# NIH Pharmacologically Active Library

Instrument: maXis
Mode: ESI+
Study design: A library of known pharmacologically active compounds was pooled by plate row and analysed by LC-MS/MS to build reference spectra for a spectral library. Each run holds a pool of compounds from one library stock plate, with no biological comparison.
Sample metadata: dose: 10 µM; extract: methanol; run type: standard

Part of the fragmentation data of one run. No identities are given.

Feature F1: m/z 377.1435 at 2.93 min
DOMINANT [above 70% of base peak]	165.103
MAJOR [30-70%]	97.076; 130.055; 191.118
MINOR [10-30%]	98.083; 102.035; 107.048; 129.048; 133.055; 134.083; 135.092; 148.079; 162.053; 164.096; 167.063; 177.099; 181.080; 192.047; 193.056; 194.068; 195.078; 224.097
TRACE [below 10%]	95.036; 110.063; 122.087; 148.044; 164.990; 176.996

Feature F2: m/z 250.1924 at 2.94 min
DOMINANT [above 70% of base peak]	102.090; 116.108
MAJOR [30-70%]	75.904; 101.024; 102.027; 108.043; 120.057; 121.099; 142.121
MINOR [10-30%]	88.949; 102.889; 116.058; 123.115; 123.132; 128.102; 136.077; 156.131; 158.936; 165.064; 170.919; 198.924; 221.156; 234.938

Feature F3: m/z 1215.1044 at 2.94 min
DOMINANT [above 70% of base peak]	294.084
MAJOR [30-70%]	258.193; 295.084; 301.199; 943.956
MINOR [10-30%]	118.973; 291.228; 292.163; 294.775; 297.065; 401.146; 547.986; 758.288; 791.131; 798.054; 812.626; 821.740; 844.599; 944.009; 944.986; 946.985; 1027.903; 1030.675; 1061.430; 1166.367
TRACE [below 10%]	771.344; 794.751; 861.999

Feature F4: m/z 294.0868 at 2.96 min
DOMINANT [above 70% of base peak]	145.050
MAJOR [30-70%]	102.091; 123.118; 202.107; 203.111
MINOR [10-30%]	70.023; 73.087; 94.076; 98.094; 99.063; 101.022; 102.025; 108.078; 116.097; 118.065; 128.121; 131.131; 132.924; 135.096; 143.017; 146.053; 187.065; 194.048; 198.931; 202.138; 216.979; 223.093; 267.909

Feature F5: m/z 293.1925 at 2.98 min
DOMINANT [above 70% of base peak]	202.109
MAJOR [30-70%]	102.091; 123.118; 145.050
MINOR [10-30%]	93.086; 94.064; 98.097; 101.944; 103.095; 124.118; 125.003; 126.019; 126.071; 128.103; 140.144; 155.078; 161.079; 193.140; 203.124; 204.050; 204.112; 215.951; 228.136; 235.121; 243.201
TRACE [below 10%]	140.102; 189.068; 217.091

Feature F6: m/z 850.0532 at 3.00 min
DOMINANT [above 70% of base peak]	807.987
MAJOR [30-70%]	675.962; 808.992
MINOR [10-30%]	159.074; 188.038; 246.921; 319.935; 368.979; 399.211; 406.870; 413.262; 421.999; 446.382; 454.916; 460.990; 471.973; 483.181; 526.147; 539.821; 581.742; 601.219; 602.347; 656.782; 676.012; 715.311; 810.981; 813.568; 816.978

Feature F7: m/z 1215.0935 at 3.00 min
DOMINANT [above 70% of base peak]	294.084
MAJOR [30-70%]	295.089; 943.994
MINOR [10-30%]	87.102; 118.074; 291.208; 294.126; 349.229; 761.646; 782.856; 842.795; 862.736; 870.975; 944.977; 945.979; 1138.027
TRACE [below 10%]	272.160; 296.088; 513.361; 806.776; 835.691; 893.694; 893.938; 945.093; 1038.574

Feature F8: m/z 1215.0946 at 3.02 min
DOMINANT [above 70% of base peak]	294.087
MINOR [10-30%]	292.119; 295.089; 312.109; 481.808; 726.753; 943.957; 945.028; 955.801
TRACE [below 10%]	293.086; 294.252; 504.784; 645.735; 689.382; 692.013; 698.726; 722.772; 819.637; 819.676; 866.968; 901.816; 915.645; 927.797; 993.547; 1021.685; 1164.730

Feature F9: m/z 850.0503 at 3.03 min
DOMINANT [above 70% of base peak]	807.994
MAJOR [30-70%]	288.000; 809.056
MINOR [10-30%]	154.098; 183.117; 227.926; 236.959; 255.969; 265.179; 309.960; 359.925; 451.967; 500.973; 543.982; 563.973; 600.902; 623.793; 638.815; 670.801; 672.756; 675.981; 693.952; 695.982; 808.077; 808.427; 808.608; 808.990; 814.073

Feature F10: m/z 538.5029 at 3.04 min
DOMINANT [above 70% of base peak]	92.045; 170.974; 176.978; 202.101; 206.971; 285.173; 368.452; 394.769; 451.476; 480.472
MAJOR [30-70%]	172.053; 194.978; 247.938; 253.117; 259.932; 284.190; 311.872; 317.032; 322.767; 330.880; 339.946; 342.909; 408.961; 412.062; 426.850; 489.484
MINOR [10-30%]	483.466

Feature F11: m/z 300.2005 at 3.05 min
DOMINANT [above 70% of base peak]	99.043; 145.052
MAJOR [30-70%]	66.958; 102.095; 110.105; 116.107; 123.117; 124.118; 126.058; 127.060; 140.144; 143.096; 159.067; 166.162; 183.818; 188.057; 200.148; 202.107; 216.132; 217.129; 245.163
MINOR [10-30%]	114.846; 115.051; 146.051; 169.095; 176.094; 228.124; 228.248

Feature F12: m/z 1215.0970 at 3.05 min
DOMINANT [above 70% of base peak]	294.089
MINOR [10-30%]	93.997; 295.085; 562.335; 727.821; 872.972; 901.690; 944.997; 984.682
TRACE [below 10%]	76.067; 107.969; 191.063; 209.078; 240.221; 287.956; 291.085; 294.033; 295.144; 296.089; 308.888; 677.389; 792.670; 833.035; 878.114; 890.032; 944.169; 965.039; 1024.504

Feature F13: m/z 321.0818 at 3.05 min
DOMINANT [above 70% of base peak]	150.099; 274.020; 276.018
MAJOR [30-70%]	104.045; 116.003; 117.055; 139.072; 144.066; 167.074; 170.966; 194.096; 245.993; 259.996; 275.021; 277.025
MINOR [10-30%]	92.056; 118.003; 136.039; 136.077; 150.135; 165.056; 168.079; 169.186; 195.105; 243.033; 246.993; 247.991; 273.794

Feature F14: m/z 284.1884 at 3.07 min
DOMINANT [above 70% of base peak]	145.049; 202.108
MAJOR [30-70%]	99.042; 102.095; 123.118; 143.094; 228.123
MINOR [10-30%]	82.937; 101.027; 107.087; 115.063; 120.020; 124.123; 127.020; 144.063; 144.968; 150.041; 156.093; 163.001; 166.157; 178.950; 182.939; 184.102; 202.059; 203.115; 204.109; 245.150; 246.161

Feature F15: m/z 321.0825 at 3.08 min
DOMINANT [above 70% of base peak]	167.073; 194.096; 274.023
MAJOR [30-70%]	150.103; 180.081; 246.977; 275.018; 276.021; 277.023
MINOR [10-30%]	48.935; 81.109; 98.976; 115.044; 116.105; 131.003; 144.855; 145.049; 149.919; 162.080; 166.065; 168.079; 173.011; 186.841; 234.911; 244.978; 273.011; 284.243; 316.213

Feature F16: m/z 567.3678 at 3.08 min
DOMINANT [above 70% of base peak]	202.107; 567.360
MAJOR [30-70%]	123.115; 145.046; 485.280; 486.288; 511.291
MINOR [10-30%]	125.127; 138.933; 152.944; 167.154; 168.141; 178.998; 204.112; 228.115; 241.190; 289.099; 320.054; 324.215; 343.668; 360.215; 366.917; 403.920; 448.807; 453.936; 460.387; 470.736; 565.719

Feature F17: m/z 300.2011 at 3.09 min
DOMINANT [above 70% of base peak]	123.116; 145.051; 202.107
MAJOR [30-70%]	99.043; 102.091; 115.037; 121.101; 128.110; 204.117; 216.120
MINOR [10-30%]	90.982; 94.082; 99.081; 103.090; 103.101; 124.120; 143.085; 159.064; 161.913; 182.985; 203.124; 223.117; 229.130; 240.156; 258.116; 267.033; 284.189; 298.208

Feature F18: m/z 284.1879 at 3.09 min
DOMINANT [above 70% of base peak]	202.106
MAJOR [30-70%]	145.050
MINOR [10-30%]	79.052; 87.882; 95.092; 99.043; 101.026; 102.095; 113.072; 119.110; 121.104; 123.118; 133.059; 142.182; 145.076; 146.054; 156.103; 196.061; 202.144; 210.115; 228.120; 240.008; 245.146; 263.086
TRACE [below 10%]	140.137; 184.104; 207.074; 260.941

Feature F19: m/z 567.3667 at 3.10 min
DOMINANT [above 70% of base peak]	202.110; 294.085
MAJOR [30-70%]	156.946; 164.943; 178.022; 271.002; 295.086; 331.126; 364.694; 485.285; 529.805
MINOR [10-30%]	114.852; 123.117; 124.121; 145.049; 152.944; 203.107; 228.136; 275.923; 290.766; 291.965; 292.901; 294.916; 314.898; 406.830; 411.209; 486.275; 567.369

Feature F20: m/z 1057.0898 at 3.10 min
DOMINANT [above 70% of base peak]	943.988
MAJOR [30-70%]	360.892; 510.191; 542.256
MINOR [10-30%]	99.138; 136.072; 259.066; 359.894; 413.262; 571.076; 583.702; 636.964; 656.735; 669.847; 692.667; 821.055; 894.645; 897.421; 922.039; 925.705; 927.044; 944.030; 944.966; 961.018; 963.648; 969.291; 1011.974; 1039.921

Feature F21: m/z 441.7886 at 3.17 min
DOMINANT [above 70% of base peak]	202.101
MAJOR [30-70%]	99.045; 102.089; 123.010; 123.117; 127.108; 165.110; 215.130; 216.115; 231.137; 234.173; 255.176; 284.183; 301.185; 315.213; 334.736; 367.242; 386.297
MINOR [10-30%]	126.124; 128.063; 184.131; 189.169; 203.044; 215.975; 228.128; 285.181; 334.878; 371.211

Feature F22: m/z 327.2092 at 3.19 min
DOMINANT [above 70% of base peak]	327.205
MAJOR [30-70%]	160.079; 309.195
MINOR [10-30%]	110.094; 120.092; 136.117; 144.086; 154.123; 155.068; 168.142; 170.059; 172.075; 174.085; 184.075; 186.053; 186.092; 189.085; 197.086; 198.090; 198.112; 200.109; 204.095; 226.116; 233.826; 253.133; 267.150; 296.976; 307.178

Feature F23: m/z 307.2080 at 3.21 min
DOMINANT [above 70% of base peak]	116.108
MAJOR [30-70%]	123.118; 202.108
MINOR [10-30%]	67.003; 86.974; 95.083; 98.055; 99.011; 99.048; 101.032; 102.029; 102.093; 109.909; 115.040; 115.138; 116.046; 124.118; 126.061; 128.108; 142.122; 145.047; 157.077; 159.067; 184.131; 203.104; 216.123; 228.135; 289.190

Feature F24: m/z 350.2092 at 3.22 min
DOMINANT [above 70% of base peak]	202.106
MAJOR [30-70%]	143.095; 145.049; 216.122
MINOR [10-30%]	56.988; 80.869; 80.907; 95.088; 99.044; 101.020; 115.042; 115.061; 123.117; 139.102; 146.060; 147.079; 153.967; 159.066; 168.051; 199.076; 203.112; 227.135; 242.143; 245.147; 245.933; 302.191; 324.214; 348.207

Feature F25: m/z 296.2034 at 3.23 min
DOMINANT [above 70% of base peak]	98.097
MINOR [10-30%]	99.103; 102.097; 116.108; 120.055; 121.106; 123.120; 143.097; 145.048; 156.965; 161.091; 200.151; 202.105; 215.031; 234.972; 239.081; 257.078
TRACE [below 10%]	115.034

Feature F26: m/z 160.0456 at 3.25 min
DOMINANT [above 70% of base peak]	116.050; 141.050; 142.061; 143.066; 157.959
MAJOR [30-70%]	97.974; 116.935; 116.982; 118.065; 134.971; 140.057; 154.066

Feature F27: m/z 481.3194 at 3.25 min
DOMINANT [above 70% of base peak]	107.085; 147.087; 159.115; 165.126; 371.223
MAJOR [30-70%]	58.928; 107.046; 108.087; 145.102; 147.116; 171.112; 173.095; 177.091; 179.137; 205.205; 206.159; 212.120; 219.139; 241.113; 245.157; 267.150; 301.178; 302.174; 311.215; 330.203; 331.228; 386.235; 427.279

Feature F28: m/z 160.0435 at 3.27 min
DOMINANT [above 70% of base peak]	47.970; 56.990; 90.034; 134.096; 140.059; 147.188
MAJOR [30-70%]	101.038; 115.055; 118.067; 119.071; 137.898; 139.049; 143.076
MINOR [10-30%]	137.926

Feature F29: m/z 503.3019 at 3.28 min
DOMINANT [above 70% of base peak]	503.297
MINOR [10-30%]	118.960; 223.914; 225.086; 225.110; 240.137; 244.911; 292.316; 314.203; 322.166; 332.889; 349.084; 349.880; 355.731; 382.068; 444.978; 461.827
TRACE [below 10%]	172.827; 275.943; 286.132; 290.166; 340.892; 355.757; 365.771; 469.093; 485.265

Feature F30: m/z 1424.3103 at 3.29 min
DOMINANT [above 70% of base peak]	503.296
MAJOR [30-70%]	504.299
MINOR [10-30%]	466.510; 619.797; 943.978; 944.017; 944.985; 945.032; 965.101
TRACE [below 10%]	282.815; 329.264; 353.022; 381.446; 382.757; 411.048; 503.180; 504.551; 505.285; 506.435; 537.202; 943.930; 945.965; 947.229; 1020.298; 1021.569; 1147.796; 1281.017; 1402.950
